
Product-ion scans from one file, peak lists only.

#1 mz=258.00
91.0000 1000
64.0000 324
208.0000 49
117.0000 45
